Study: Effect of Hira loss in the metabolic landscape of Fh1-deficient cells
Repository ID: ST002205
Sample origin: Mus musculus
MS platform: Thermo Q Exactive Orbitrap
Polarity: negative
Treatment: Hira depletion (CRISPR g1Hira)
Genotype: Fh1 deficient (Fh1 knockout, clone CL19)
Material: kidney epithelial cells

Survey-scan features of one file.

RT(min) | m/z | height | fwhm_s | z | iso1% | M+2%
11.17 | 140.011 | 1.2e5 | 27 | - | - | -
11.17 | 178.993 | 1.2e5 | 8 | - | - | -
11.17 | 131.046 | 1.2e5 | 14 | - | - | -
11.17 | 342.135 | 1.1e5 | 22 | - | - | -
11.17 | 315.109 | 9.5e4 | 21 | - | - | -
11.17 | 144.030 | 9.0e4 | 6 | - | - | -
11.17 | 156.031 | 7.7e4 | 27 | - | - | -
11.19 | 124.008 | 3.9e5 | 9 | - | - | -
11.19 | 325.126 | 3.4e5 | 14 | - | - | -
11.19 | 85.029 | 3.3e5 | 6 | - | - | -
11.19 | 288.084 | 2.5e5 | 9 | - | - | -
11.19 | 185.057 | 2.5e5 | 8 | - | - | -
11.19 | 147.049 | 2.2e5 | 13 | - | - | -
11.19 | 214.049 | 2.2e5 | 12 | - | - | -
11.19 | 332.599 | 2.2e5 | 5 | - | - | -
11.19 | 457.138 | 1.6e5 | 7 | - | - | -
11.19 | 311.169 | 1.5e5 | 8 | - | - | -
11.19 | 174.077 | 1.3e5 | 12 | - | - | -
11.19 | 208.935 | 1.0e5 | 15 | - | - | -
11.19 | 245.029 | 9.4e4 | 13 | - | - | -
11.19 | 325.185 | 9.3e4 | 22 | - | - | -
11.19 | 298.990 | 9.2e4 | 7 | - | - | -
11.20 | 349.163 | 8.0e5 | 15 | 1 | 16 | -
11.20 | 555.156 | 7.7e5 | 7 | 1 | 24 | -
11.20 | 304.062 | 7.5e5 | 13 | 1 | 12 | -
11.20 | 362.123 | 6.3e5 | 9 | - | - | -
11.20 | 134.047 | 6.0e5 | 21 | - | - | -
11.20 | 546.174 | 5.9e5 | 7 | - | - | -
11.20 | 401.077 | 4.8e5 | 7 | - | - | -
11.20 | 166.015 | 4.8e5 | 9 | - | - | -
11.20 | 113.025 | 4.8e5 | 17 | - | - | -
11.20 | 205.053 | 4.5e5 | 10 | - | - | -
11.20 | 554.160 | 4.4e5 | 8 | - | - | -
11.20 | 225.062 | 4.4e5 | 6 | - | - | -
11.20 | 274.105 | 3.9e5 | 7 | - | - | -
11.20 | 91.778 | 3.7e5 | 9 | - | - | -
11.20 | 278.982 | 3.5e5 | 12 | - | - | -
11.20 | 328.059 | 3.4e5 | 14 | - | - | -
11.20 | 125.025 | 3.2e5 | 13 | - | - | -
11.20 | 221.013 | 3.1e5 | 9 | - | - | -
11.20 | 154.028 | 3.1e5 | 12 | - | - | -
11.20 | 725.254 | 3.0e5 | 9 | - | - | -
11.20 | 417.189 | 2.7e5 | 15 | - | - | -
11.20 | 239.078 | 2.6e5 | 8 | - | - | -
11.20 | 284.031 | 2.3e5 | 8 | - | - | -
11.20 | 444.088 | 2.3e5 | 8 | - | - | -
11.20 | 363.075 | 2.1e5 | 8 | - | - | -
11.20 | 419.088 | 2.0e5 | 7 | - | - | -
11.20 | 306.101 | 2.0e5 | 13 | - | - | -
11.20 | 239.023 | 1.9e5 | 13 | - | - | -
11.20 | 244.120 | 1.8e5 | 25 | - | - | -
11.20 | 242.567 | 1.7e5 | 6 | - | - | -
11.20 | 172.993 | 1.7e5 | 42 | - | - | -
11.20 | 110.985 | 1.7e5 | 10 | - | - | -
11.20 | 333.060 | 1.6e5 | 10 | - | - | -
11.20 | 334.092 | 1.5e5 | 7 | - | - | -
11.20 | 249.056 | 1.5e5 | 10 | - | - | -
11.20 | 463.094 | 1.4e5 | 7 | - | - | -
11.20 | 331.073 | 1.2e5 | 12 | - | - | -
11.20 | 204.056 | 1.2e5 | 8 | - | - | -
11.20 | 158.054 | 1.2e5 | 20 | - | - | -
11.20 | 91.529 | 9.5e4 | 5 | - | - | -
11.20 | 358.152 | 8.3e4 | 24 | - | - | -
11.22 | 258.983 | 8.8e5 | 17 | 1 | 5 | 101
11.22 | 360.012 | 8.7e5 | 12 | - | - | -
11.22 | 445.084 | 8.4e5 | 8 | 1 | 17 | -
11.22 | 174.947 | 8.0e5 | 13 | - | - | -
11.22 | 265.149 | 4.1e5 | 16 | - | - | -
11.22 | 300.050 | 4.0e5 | 9 | - | - | -
11.22 | 157.014 | 4.0e5 | 12 | - | - | -
11.22 | 363.099 | 3.9e5 | 12 | - | - | -
11.22 | 201.038 | 3.3e5 | 12 | - | - | -
11.22 | 321.088 | 3.3e5 | 27 | - | - | -
11.22 | 111.009 | 2.6e5 | 66 | - | - | -
11.22 | 177.041 | 2.6e5 | 24 | - | - | -
11.22 | 438.985 | 2.4e5 | 12 | - | - | -
11.22 | 125.900 | 2.3e5 | 12 | - | - | -
11.22 | 390.145 | 2.0e5 | 8 | - | - | -
11.22 | 127.052 | 1.8e5 | 22 | - | - | -
11.22 | 141.003 | 1.6e5 | 18 | - | - | -
11.22 | 564.169 | 1.6e5 | 9 | - | - | -
11.22 | 317.001 | 1.6e5 | 13 | - | - | -
11.22 | 487.101 | 1.4e5 | 8 | - | - | -
11.22 | 471.080 | 1.4e5 | 6 | - | - | -
11.22 | 185.093 | 1.4e5 | 10 | - | - | -
11.22 | 573.211 | 1.4e5 | 14 | - | - | -
11.22 | 291.050 | 1.4e5 | 7 | - | - | -
11.22 | 188.093 | 1.2e5 | 16 | - | - | -
11.22 | 549.058 | 1.2e5 | 8 | - | - | -
11.22 | 194.119 | 1.0e5 | 22 | - | - | -
11.22 | 334.127 | 8.6e4 | 8 | - | - | -
11.22 | 374.158 | 8.2e4 | 9 | - | - | -
11.22 | 381.104 | 7.9e4 | 16 | - | - | -
11.24 | 346.057 | 5.7e5 | 13 | - | - | -
11.24 | 212.963 | 4.7e5 | 9 | - | - | -
11.24 | 352.998 | 3.2e5 | 8 | - | - | -
11.24 | 253.051 | 3.1e5 | 8 | - | - | -
11.24 | 478.091 | 2.7e5 | 7 | - | - | -
11.24 | 326.125 | 2.2e5 | 23 | - | - | -
11.24 | 311.115 | 1.5e5 | 16 | - | - | -
11.24 | 263.039 | 1.3e5 | 12 | - | - | -
11.24 | 299.016 | 1.2e5 | 8 | - | - | -
11.24 | 356.993 | 1.1e5 | 8 | - | - | -
11.24 | 234.914 | 1.1e5 | 3 | - | - | -
11.24 | 230.973 | 9.8e4 | 10 | - | - | -
11.24 | 162.041 | 8.5e4 | 17 | - | - | -
11.24 | 511.125 | 8.0e4 | 28 | - | - | -
11.24 | 99.022 | 7.9e4 | 9 | - | - | -
11.24 | 261.073 | 7.6e4 | 5 | - | - | -
11.26 | 193.036 | 6.9e5 | 14 | - | - | -
11.26 | 122.025 | 3.5e5 | 27 | - | - | -
11.26 | 326.962 | 2.8e5 | 12 | - | - | -
11.26 | 354.995 | 1.8e5 | 8 | - | - | -
11.26 | 78.958 | 1.6e5 | 13 | - | - | -
11.26 | 226.109 | 1.3e5 | 37 | - | - | -
11.26 | 83.014 | 1.1e5 | 36 | - | - | -
11.26 | 111.045 | 8.7e4 | 24 | - | - | -
11.26 | 95.025 | 8.0e4 | 9 | - | - | -
11.28 | 80.917 | 4.0e5 | 12 | - | - | -
11.28 | 129.033 | 3.2e5 | 42 | - | - | -
11.28 | 171.041 | 1.7e5 | 8 | - | - | -
11.28 | 242.104 | 1.3e5 | 25 | - | - | -
11.28 | 117.012 | 1.0e5 | 8 | - | - | -
11.28 | 148.044 | 9.4e4 | 34 | - | - | -
11.28 | 270.099 | 8.0e4 | 8 | - | - | -
11.30 | 103.999 | 9.0e5 | 29 | - | - | -
11.30 | 271.105 | 6.2e5 | 12 | 1 | 9 | -
11.30 | 183.975 | 4.8e5 | 9 | - | - | -
11.30 | 158.127 | 2.3e5 | 535 | - | - | -
11.30 | 164.036 | 2.1e5 | 51 | - | - | -
11.30 | 245.068 | 1.3e5 | 14 | - | - | -
11.30 | 133.087 | 1.0e5 | 7 | - | - | -
11.30 | 257.067 | 9.6e4 | 13 | - | - | -
11.30 | 301.130 | 8.4e4 | 10 | - | - | -
11.30 | 347.060 | 7.6e4 | 9 | - | - | -
11.32 | 78.919 | 3.4e5 | 23 | - | - | -
11.32 | 120.013 | 2.2e5 | 9 | - | - | -
11.32 | 90.971 | 1.1e5 | 6 | - | - | -
11.32 | 255.088 | 8.0e4 | 17 | - | - | -
11.32 | 79.956 | 7.4e4 | 26 | - | - | -
11.34 | 80.965 | 3.2e5 | 23 | - | - | -
11.34 | 125.900 | 2.7e5 | 16 | - | - | -
11.36 | 78.959 | 5.6e5 | 6 | - | - | -
11.36 | 154.037 | 1.4e5 | 9 | - | - | -
11.36 | 335.080 | 1.3e5 | 8 | - | - | -
11.36 | 85.004 | 7.6e4 | 10 | - | - | -
11.36 | 349.108 | 7.5e4 | 6 | - | - | -
11.38 | 133.014 | 6.0e5 | 30 | - | - | -
11.38 | 323.029 | 5.0e5 | 13 | 1 | 12 | -
11.38 | 117.023 | 3.4e5 | 10 | - | - | -
11.38 | 235.954 | 1.3e5 | 6 | - | - | -
11.38 | 211.062 | 1.1e5 | 17 | - | - | -
11.38 | 116.987 | 8.8e4 | 7 | - | - | -
11.38 | 173.958 | 8.2e4 | 13 | - | - | -
11.40 | 172.025 | 4.5e5 | 21 | - | - | -
11.40 | 103.004 | 4.5e5 | 14 | - | - | -
11.40 | 251.004 | 2.6e5 | 8 | - | - | -
11.40 | 558.066 | 2.0e5 | 12 | - | - | -
11.40 | 260.089 | 1.2e5 | 7 | - | - | -
11.40 | 137.987 | 7.6e4 | 29 | - | - | -
11.40 | 117.056 | 7.5e4 | 24 | - | - | -
11.42 | 274.105 | 3.5e5 | 7 | - | - | -
11.42 | 409.015 | 1.4e5 | 6 | - | - | -
11.42 | 349.055 | 1.2e5 | 6 | - | - | -
11.42 | 163.025 | 1.2e5 | 10 | - | - | -
11.42 | 103.040 | 1.1e5 | 59 | - | - | -
11.42 | 176.818 | 8.6e4 | 26 | - | - | -
11.42 | 239.035 | 7.5e4 | 6 | - | - | -
11.44 | 342.957 | 4.5e5 | 7 | - | - | -
11.44 | 328.982 | 1.6e5 | 10 | - | - | -
11.44 | 446.092 | 1.1e5 | 7 | - | - | -
11.44 | 326.943 | 1.0e5 | 7 | - | - | -
11.46 | 101.024 | 1.0e6 | 16 | - | - | -
11.46 | 228.958 | 7.1e5 | 7 | - | - | -
11.46 | 317.029 | 2.6e5 | 7 | - | - | -
11.46 | 420.934 | 2.0e5 | 7 | - | - | -
11.46 | 402.923 | 1.9e5 | 9 | - | - | -
11.46 | 325.946 | 1.7e5 | 8 | - | - | -
11.46 | 360.018 | 1.3e5 | 5 | - | - | -
11.46 | 178.816 | 1.2e5 | 28 | - | - | -
11.46 | 247.968 | 9.0e4 | 10 | - | - | -
11.46 | 248.966 | 8.6e4 | 6 | - | - | -
11.46 | 371.040 | 8.4e4 | 7 | - | - | -
11.46 | 408.107 | 8.1e4 | 7 | - | - | -
11.47 | 398.956 | 8.9e5 | 7 | - | - | -
11.47 | 268.917 | 3.6e5 | 10 | - | - | -
11.47 | 628.058 | 2.9e5 | 14 | 1 | 22 | -
11.47 | 341.005 | 2.6e5 | 7 | - | - | -
11.47 | 380.946 | 1.3e5 | 6 | - | - | -
11.47 | 266.968 | 1.3e5 | 5 | - | - | -
11.47 | 313.045 | 1.2e5 | 8 | - | - | -
11.47 | 407.124 | 1.1e5 | 5 | - | - | -
11.47 | 354.060 | 1.1e5 | 7 | - | - | -
11.47 | 222.792 | 1.0e5 | 10 | - | - | -
11.47 | 416.967 | 1.0e5 | 6 | - | - | -
11.47 | 493.028 | 9.1e4 | 8 | - | - | -
11.47 | 80.012 | 7.6e4 | 27 | - | - | -
11.49 | 309.006 | 5.0e5 | 9 | - | - | -
11.49 | 380.027 | 1.3e5 | 7 | - | - | -
11.49 | 326.935 | 9.2e4 | 7 | - | - | -
